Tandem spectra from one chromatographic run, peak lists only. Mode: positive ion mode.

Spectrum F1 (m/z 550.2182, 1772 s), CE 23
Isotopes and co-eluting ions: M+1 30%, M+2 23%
|Product m/z|norm. int. [%]|
|-----|-----|
|90.9762|100|
|545.8575|100|
|542.6617|94|
|109.0225|86|
|186.1786|78|

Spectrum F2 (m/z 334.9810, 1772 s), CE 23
|Product m/z|norm. int. [%]|
|-----|-----|
|205.0235|100|
|55.9885|58|
|301.0732|54|
|321.1229|54|
|59.9096|53|
|136.9638|53|
|326.7080|52|

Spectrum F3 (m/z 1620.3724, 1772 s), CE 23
|Product m/z|norm. int. [%]|
|-----|-----|
|722.8989|100|
|573.9348|85|
|216.3919|76|

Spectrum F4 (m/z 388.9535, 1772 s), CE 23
|Product m/z|norm. int. [%]|
|-----|-----|
|202.0889|100|
|89.9456|59|
|62.0626|55|
|99.8776|54|

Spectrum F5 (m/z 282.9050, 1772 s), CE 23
|Product m/z|norm. int. [%]|
|-----|-----|
|200.8195|100|
|195.0874|98|
|63.0167|97|
|78.9830|96|
|112.0572|95|
|90.9768|90|

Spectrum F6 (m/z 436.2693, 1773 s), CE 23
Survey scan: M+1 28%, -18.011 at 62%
|Product m/z|norm. int. [%]|
|-----|-----|
|321.0581|100|
|59.9171|96|
|370.3365|94|
|282.8397|93|
|61.9812|91|
|294.2905|89|
|110.9123|89|
|370.4327|86|
|136.1210|84|
|178.8341|79|

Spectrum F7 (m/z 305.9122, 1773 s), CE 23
|Product m/z|norm. int. [%]|
|-----|-----|
|107.6294|100|
|97.7990|97|
|103.5660|96|
|71.7145|85|
|88.1552|85|
|118.7341|84|
|80.7063|84|
|261.0782|83|
|117.6155|83|
|78.8194|81|
|123.7461|79|
|63.6988|76|
|102.1127|73|

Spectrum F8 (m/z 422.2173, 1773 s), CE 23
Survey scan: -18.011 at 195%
|Product m/z|norm. int. [%]|
|-----|-----|
|202.0657|100|
|96.0910|72|
|60.9773|59|
|398.8826|59|
|149.0475|58|
|214.2699|56|
|60.0551|53|

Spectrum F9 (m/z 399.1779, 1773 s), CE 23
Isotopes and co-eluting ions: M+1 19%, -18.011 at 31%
|Product m/z|norm. int. [%]|
|-----|-----|
|399.1775|100|
|106.8586|3|
|187.0399|2|
|171.9169|2|

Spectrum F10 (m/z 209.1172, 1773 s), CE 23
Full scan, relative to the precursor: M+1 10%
|Product m/z|norm. int. [%]|
|-----|-----|
|135.0803|100|
|209.1171|98|

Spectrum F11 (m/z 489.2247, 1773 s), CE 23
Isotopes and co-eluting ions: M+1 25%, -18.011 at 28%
|Product m/z|norm. int. [%]|
|-----|-----|
|489.2247|100|
|477.0058|7|
|422.5098|6|
|111.0342|5|
|260.9246|5|
|166.0960|5|
|122.9566|5|
|161.8038|5|
|327.6532|5|
|150.8914|5|

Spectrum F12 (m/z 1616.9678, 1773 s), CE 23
|Product m/z|norm. int. [%]|
|-----|-----|
|712.0833|100|
|168.0583|95|
|763.4465|86|
|157.4493|86|
|355.6981|83|
|969.3700|81|
|243.2505|81|
|183.1386|79|
|186.5606|77|
|156.3168|77|
|306.5829|74|

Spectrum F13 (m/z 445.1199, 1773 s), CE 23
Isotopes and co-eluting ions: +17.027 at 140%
|Product m/z|norm. int. [%]|
|-----|-----|
|359.0296|100|
|55.6312|77|
|167.2058|76|
|63.7803|75|
|65.7553|74|
|266.0908|70|
|119.7475|69|
|140.4691|69|
|180.7488|69|
|98.6564|67|
|67.6914|66|

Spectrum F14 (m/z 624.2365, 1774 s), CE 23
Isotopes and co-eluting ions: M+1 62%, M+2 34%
|Product m/z|norm. int. [%]|
|-----|-----|
|165.2172|100|
|84.1445|95|
|298.6143|95|
|112.9622|93|
|120.1829|87|

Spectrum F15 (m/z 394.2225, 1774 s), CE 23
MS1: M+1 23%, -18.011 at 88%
|Product m/z|norm. int. [%]|
|-----|-----|
|202.0890|100|
|148.8794|62|
|77.8912|61|
|338.8112|60|
|88.9779|56|
|74.0078|53|
|344.1838|52|

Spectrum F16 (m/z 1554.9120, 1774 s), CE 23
|Product m/z|norm. int. [%]|
|-----|-----|
|202.0659|100|
|1150.6736|70|
|183.6890|69|
|675.3474|61|
|489.0414|60|
|246.0970|59|
|508.0541|58|
|160.9522|57|
|222.4564|57|
|901.3306|57|
|151.0284|56|
|523.8550|56|
|1205.0271|56|
|480.9796|52|
|420.8469|51|

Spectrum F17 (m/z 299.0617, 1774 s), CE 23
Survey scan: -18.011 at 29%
|Product m/z|norm. int. [%]|
|-----|-----|
|202.0658|100|
|299.0620|81|
|124.3440|62|
|52.2562|60|
|67.7965|56|

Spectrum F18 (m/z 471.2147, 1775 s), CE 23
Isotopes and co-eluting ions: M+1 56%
|Product m/z|norm. int. [%]|
|-----|-----|
|471.2141|100|
|403.2877|30|
|217.0894|24|
|127.1345|24|

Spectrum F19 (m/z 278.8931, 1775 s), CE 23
|Product m/z|norm. int. [%]|
|-----|-----|
|226.1223|100|
|154.9357|88|

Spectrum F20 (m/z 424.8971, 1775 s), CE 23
|Product m/z|norm. int. [%]|
|-----|-----|
|115.9269|100|
|273.2614|99|
|225.8959|82|

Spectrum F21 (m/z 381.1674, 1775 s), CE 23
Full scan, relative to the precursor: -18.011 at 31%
|Product m/z|norm. int. [%]|
|-----|-----|
|381.1671|100|
|198.8538|7|
|50.0340|7|
|262.7399|7|
|291.9997|6|

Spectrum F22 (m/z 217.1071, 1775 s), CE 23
|Product m/z|norm. int. [%]|
|-----|-----|
|217.1066|100|
|155.0704|49|
|202.0658|46|
|128.0563|27|
|90.9904|26|
|177.0403|26|
|81.9641|25|

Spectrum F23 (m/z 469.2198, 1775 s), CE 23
|Product m/z|norm. int. [%]|
|-----|-----|
|469.2195|100|
|226.8075|26|
|296.1905|24|
|128.1240|24|

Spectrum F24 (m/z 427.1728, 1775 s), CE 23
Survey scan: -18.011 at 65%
|Product m/z|norm. int. [%]|
|-----|-----|
|427.1726|100|
|56.9355|20|
|409.0109|20|
|413.8765|19|
|55.0493|17|

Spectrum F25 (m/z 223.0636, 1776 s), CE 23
|Product m/z|norm. int. [%]|
|-----|-----|
|223.0632|100|
|138.1016|16|
|92.1052|16|
|126.9661|14|
|203.7603|14|

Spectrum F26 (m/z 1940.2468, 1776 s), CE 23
|Product m/z|norm. int. [%]|
|-----|-----|
|823.7086|100|
|155.4042|92|
|168.7581|83|

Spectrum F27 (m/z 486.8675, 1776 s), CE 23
|Product m/z|norm. int. [%]|
|-----|-----|
|206.9069|100|
|211.0373|100|
|323.1004|90|
|374.1625|84|
|266.1377|83|

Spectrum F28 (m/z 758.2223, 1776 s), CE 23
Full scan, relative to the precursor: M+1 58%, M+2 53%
|Product m/z|norm. int. [%]|
|-----|-----|
|299.0618|100|
|429.0893|54|
|355.0703|50|
|503.1074|45|
|415.0367|41|
|359.0280|32|
|281.0507|28|
|239.0948|19|
|167.0560|12|
|221.0849|11|
|149.0450|10|
|225.0431|10|
|758.2207|8|
|447.0942|5|
|295.1035|5|
|344.9789|4|
|261.1110|4|
|171.8105|4|
|462.2251|4|
|134.1750|4|
|400.2732|4|

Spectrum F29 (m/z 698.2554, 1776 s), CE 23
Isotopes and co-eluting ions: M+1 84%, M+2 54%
|Product m/z|norm. int. [%]|
|-----|-----|
|202.0889|100|
|221.0842|89|
|239.0953|87|
|369.1213|74|
|88.9781|67|
|295.1026|63|
|487.6744|53|
|457.2997|51|
|586.6565|51|
|508.1784|48|
|661.0587|46|
|217.9175|45|
|80.9049|45|
|608.8052|44|
|109.8857|42|

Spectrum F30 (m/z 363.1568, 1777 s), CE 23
|Product m/z|norm. int. [%]|
|-----|-----|
|363.1570|100|
|202.0656|34|
|233.0544|33|
|121.0143|21|
|98.9579|20|
|351.9098|19|
|205.9303|18|

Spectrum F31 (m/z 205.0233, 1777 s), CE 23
|Product m/z|norm. int. [%]|
|-----|-----|
|205.0234|100|
|88.9781|20|
|84.0531|9|
|177.0920|9|
|165.0215|8|

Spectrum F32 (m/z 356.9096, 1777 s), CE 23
|Product m/z|norm. int. [%]|
|-----|-----|
|287.0081|100|
|125.1128|97|
|64.0768|86|
|216.1842|83|
|78.0235|82|
|64.9481|82|
|64.9266|81|
|100.9051|76|
|68.0863|69|

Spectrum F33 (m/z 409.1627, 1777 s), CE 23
|Product m/z|norm. int. [%]|
|-----|-----|
|409.1618|100|
|318.7918|41|
|344.9969|33|
|108.0705|30|
|96.8624|30|

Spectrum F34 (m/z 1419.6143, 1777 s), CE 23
|Product m/z|norm. int. [%]|
|-----|-----|
|153.2023|100|
|847.6490|99|
|1350.8425|98|
|959.1927|98|
|707.4161|92|
|903.8923|90|
|495.7729|86|
|163.8227|81|

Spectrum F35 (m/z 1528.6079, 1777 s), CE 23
|Product m/z|norm. int. [%]|
|-----|-----|
|177.1598|100|
|508.0674|100|
|295.0764|97|
|565.6235|94|
|243.6265|88|
|250.3423|87|
|661.1901|86|
|499.8372|85|

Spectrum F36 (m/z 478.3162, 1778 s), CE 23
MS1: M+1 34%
|Product m/z|norm. int. [%]|
|-----|-----|
|371.4120|100|
|439.5147|99|
|125.9516|97|
|75.9348|92|
|375.3965|89|
|330.8946|85|
|318.3941|83|
|71.9995|82|
|433.9753|78|
|395.7061|75|

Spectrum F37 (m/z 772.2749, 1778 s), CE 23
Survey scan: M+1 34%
|Product m/z|norm. int. [%]|
|-----|-----|
|202.0657|100|
|88.9788|76|
|242.2997|63|
|666.6124|62|
|82.8858|59|
|298.3053|59|
|293.8609|58|
|566.2127|57|
|334.1360|54|

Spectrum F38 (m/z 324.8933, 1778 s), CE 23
|Product m/z|norm. int. [%]|
|-----|-----|
|161.9475|100|
|274.9584|96|
|79.1146|95|
|194.1849|82|

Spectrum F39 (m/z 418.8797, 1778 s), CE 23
|Product m/z|norm. int. [%]|
|-----|-----|
|202.0657|100|
|98.8874|61|
|239.3313|56|
|59.3352|54|
|68.6285|54|
|192.0933|54|
|77.1626|49|
|216.7056|49|

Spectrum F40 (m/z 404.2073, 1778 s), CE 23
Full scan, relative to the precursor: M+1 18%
|Product m/z|norm. int. [%]|
|-----|-----|
|220.9810|100|
|85.0298|95|
|99.8662|91|
|85.8942|85|
|335.7808|83|
|150.1364|83|
|94.0914|78|

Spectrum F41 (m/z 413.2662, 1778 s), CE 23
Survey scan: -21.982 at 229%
|Product m/z|norm. int. [%]|
|-----|-----|
|413.2658|100|
|236.0961|15|
|309.1908|13|
|336.7309|13|
|154.9527|13|
|110.8893|13|
|352.6672|12|

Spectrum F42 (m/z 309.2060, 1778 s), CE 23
|Product m/z|norm. int. [%]|
|-----|-----|
|56.4714|100|
|134.4411|97|
|51.4898|88|
|77.3033|86|
|53.0715|81|
|162.5618|78|
|146.6177|78|
|74.2022|76|

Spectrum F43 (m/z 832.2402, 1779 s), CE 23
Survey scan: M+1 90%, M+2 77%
|Product m/z|norm. int. [%]|
|-----|-----|
|355.0700|100|
|299.0619|28|
|415.0374|20|
|239.0946|19|
|221.0855|17|
|359.0271|13|
|281.0514|11|
|429.0879|11|
|100.9208|10|
|396.0333|10|
|195.0110|9|
|189.1028|9|

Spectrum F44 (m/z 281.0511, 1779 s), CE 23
|Product m/z|norm. int. [%]|
|-----|-----|
|281.0510|100|
|203.5152|62|
|211.9705|61|
|154.5881|60|
|77.8129|58|
|81.3357|57|
|65.3712|56|
|119.2485|56|
|51.6584|55|
|66.6317|54|
|71.4896|54|
|66.5853|53|
|68.3987|53|
|56.8675|52|

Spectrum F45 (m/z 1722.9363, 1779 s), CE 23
|Product m/z|norm. int. [%]|
|-----|-----|
|427.3337|100|
|279.2164|90|
|454.1695|89|
|514.3439|88|
|338.5570|88|
|375.8971|84|
|384.0935|83|
|1129.3591|83|
|599.2415|83|
|259.4455|82|

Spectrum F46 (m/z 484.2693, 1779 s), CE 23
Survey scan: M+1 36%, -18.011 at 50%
|Product m/z|norm. int. [%]|
|-----|-----|
|484.2745|100|
|89.6334|49|
|72.4675|48|
|60.8592|46|
|367.5125|46|
|73.7258|46|
|120.9132|45|
|93.3401|45|
|58.2694|45|
|52.2085|43|
|127.4433|43|
|145.1439|42|
|114.6935|41|
|73.2725|38|
|152.3291|37|
|149.2951|35|

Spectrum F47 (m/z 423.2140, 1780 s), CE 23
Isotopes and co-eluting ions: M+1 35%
|Product m/z|norm. int. [%]|
|-----|-----|
|423.2141|100|
|202.0655|15|
|358.4153|9|
|408.0658|9|
|70.0695|8|
|88.9778|8|
|316.9899|8|
|71.0884|7|
|76.9996|7|
|305.0605|7|
|188.8192|6|

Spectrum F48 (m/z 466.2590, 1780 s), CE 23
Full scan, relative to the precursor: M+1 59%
|Product m/z|norm. int. [%]|
|-----|-----|
|245.2363|100|
|263.7379|96|
|104.0561|91|
|207.0972|91|
|338.2478|86|

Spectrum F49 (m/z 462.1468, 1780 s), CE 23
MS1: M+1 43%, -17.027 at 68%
|Product m/z|norm. int. [%]|
|-----|-----|
|251.1528|100|
|271.0903|86|
|226.2744|83|
|215.0695|79|
|74.9368|75|
|227.0967|73|
|108.9458|71|

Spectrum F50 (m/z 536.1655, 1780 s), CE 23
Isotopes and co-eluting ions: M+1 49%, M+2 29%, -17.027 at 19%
|Product m/z|norm. int. [%]|
|-----|-----|
|299.0614|100|
|415.0362|39|
|281.0520|29|
|503.1088|26|
|294.7392|22|
|241.9362|22|
|80.9923|22|

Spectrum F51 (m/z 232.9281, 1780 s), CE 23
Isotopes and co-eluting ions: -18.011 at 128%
|Product m/z|norm. int. [%]|
|-----|-----|
|186.0051|100|
|88.9780|95|
|228.9508|92|
|71.0823|91|

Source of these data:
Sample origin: Homo sapiens
Instrument: Thermo Orbitrap Exploris 240
Time: 48 hours post infection
Strain: HFF-hTERT fibroblasts
Material: cultured fibroblast cells
Treatment: mock infection
This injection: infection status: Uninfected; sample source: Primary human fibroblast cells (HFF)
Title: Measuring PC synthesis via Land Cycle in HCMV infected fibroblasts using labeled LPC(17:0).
